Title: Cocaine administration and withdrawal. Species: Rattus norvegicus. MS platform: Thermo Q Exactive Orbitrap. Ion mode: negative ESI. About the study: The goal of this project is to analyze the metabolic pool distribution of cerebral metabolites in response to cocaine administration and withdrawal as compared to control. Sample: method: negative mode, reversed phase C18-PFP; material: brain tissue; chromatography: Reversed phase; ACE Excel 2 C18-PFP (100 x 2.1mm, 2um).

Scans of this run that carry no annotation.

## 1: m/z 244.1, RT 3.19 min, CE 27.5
225.1   7
226.0   11
226.9   100
227.9   11

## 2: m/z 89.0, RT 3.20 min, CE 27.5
88.0   4
88.9   100

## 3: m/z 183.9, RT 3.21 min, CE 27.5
69.0   14
88.9   55
101.1   25
112.9   12
139.1   100
141.1   14
151.0   13
156.0   11
164.9   96
184.0   10

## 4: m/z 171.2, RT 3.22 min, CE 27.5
109.0   3
125.0   7
126.2   14
127.1   28
128.0   3
141.0   4
152.1   3
153.2   13
154.1   9
171.1   100

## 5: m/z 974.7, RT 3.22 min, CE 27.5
930.5   14
931.4   15
938.0   20
943.6   34
952.4   87
953.2   100
956.2   34
957.1   12
959.4   12
960.3   27

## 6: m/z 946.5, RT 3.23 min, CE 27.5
482.3   24
898.5   7
914.3   4
916.5   100
917.5   45
928.4   25
929.4   7

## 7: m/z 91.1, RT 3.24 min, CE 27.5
58.8   5
70.9   9
89.0   3
91.0   100

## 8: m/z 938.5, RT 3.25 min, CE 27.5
392.2   100
715.8   25
732.9   49
733.7   61
827.8   34
906.6   49
909.2   24
915.0   23
916.1   32
920.1   44

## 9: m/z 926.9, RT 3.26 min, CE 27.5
815.6   15
816.5   13
897.7   18
905.9   100
906.7   78
909.1   17
910.6   13
911.9   67
912.9   29
914.6   14

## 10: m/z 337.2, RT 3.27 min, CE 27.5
293.1   100
294.1   15

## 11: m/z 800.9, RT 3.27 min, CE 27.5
690.1   100
691.0   4

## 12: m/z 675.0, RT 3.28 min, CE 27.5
277.1   8
278.1   4
293.1   37
337.1   100
338.2   9

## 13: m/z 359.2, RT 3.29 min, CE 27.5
313.1   6
315.0   100
316.0   22

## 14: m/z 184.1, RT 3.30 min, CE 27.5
68.7   13
89.0   66
101.1   16
109.0   15
139.1   100
140.1   15
141.1   40
155.2   22
165.1   92
166.0   22

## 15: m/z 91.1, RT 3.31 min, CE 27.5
59.0   7
70.9   8
88.9   4
91.0   100

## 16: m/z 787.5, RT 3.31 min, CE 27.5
694.9   6
736.9   5
742.9   50
743.6   36
749.1   7
763.9   4
769.4   20
770.2   8
775.6   100

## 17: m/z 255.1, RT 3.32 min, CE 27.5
73.9   7
130.9   9
180.2   13
209.8   6
211.1   100
212.2   16
227.3   5
236.5   9
237.2   12
255.3   13

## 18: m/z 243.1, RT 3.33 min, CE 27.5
74.0   5
168.1   7
181.1   21
183.0   13
198.4   6
199.1   50
200.0   39
225.1   100
226.2   8
227.1   13

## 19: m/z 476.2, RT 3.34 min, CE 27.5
281.0   100
282.2   5

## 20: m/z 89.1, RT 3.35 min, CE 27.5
70.9   1
88.9   100

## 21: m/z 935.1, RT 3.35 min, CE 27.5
539.3   100
540.2   20
619.3   32
620.4   17
637.3   77
638.3   25
916.7   21
917.8   43
921.6   16
925.8   13

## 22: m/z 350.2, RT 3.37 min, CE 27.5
211.1   10
245.0   22
263.0   100

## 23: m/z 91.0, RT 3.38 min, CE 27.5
59.0   6
71.0   8
88.9   3
91.0   100

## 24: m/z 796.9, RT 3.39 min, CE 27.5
746.3   5
752.5   57
779.1   21
784.8   100

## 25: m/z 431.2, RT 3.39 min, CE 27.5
241.2   16
273.2   25
275.1   19
305.1   40
319.2   87
320.1   19
349.2   100
350.6   40
351.3   55
352.2   15

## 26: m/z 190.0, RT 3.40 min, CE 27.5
146.9   100
147.9   8
174.9   17
190.0   35

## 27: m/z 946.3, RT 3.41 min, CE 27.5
539.3   22
561.3   23
641.2   8
659.2   100
660.2   21
671.9   9
677.4   8
833.5   8
928.7   11
933.8   10

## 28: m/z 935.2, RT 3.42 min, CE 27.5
539.3   99
540.3   26
619.2   54
620.4   9
637.3   100
638.3   35
904.6   8
916.9   20
917.6   48
925.9   43

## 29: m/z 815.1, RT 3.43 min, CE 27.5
699.0   23
707.3   7
708.0   7
758.1   16
791.6   9
792.8   6
797.8   100
798.7   61
806.4   14
807.3   13

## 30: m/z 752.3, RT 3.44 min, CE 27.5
641.5   100
736.7   7
741.2   6
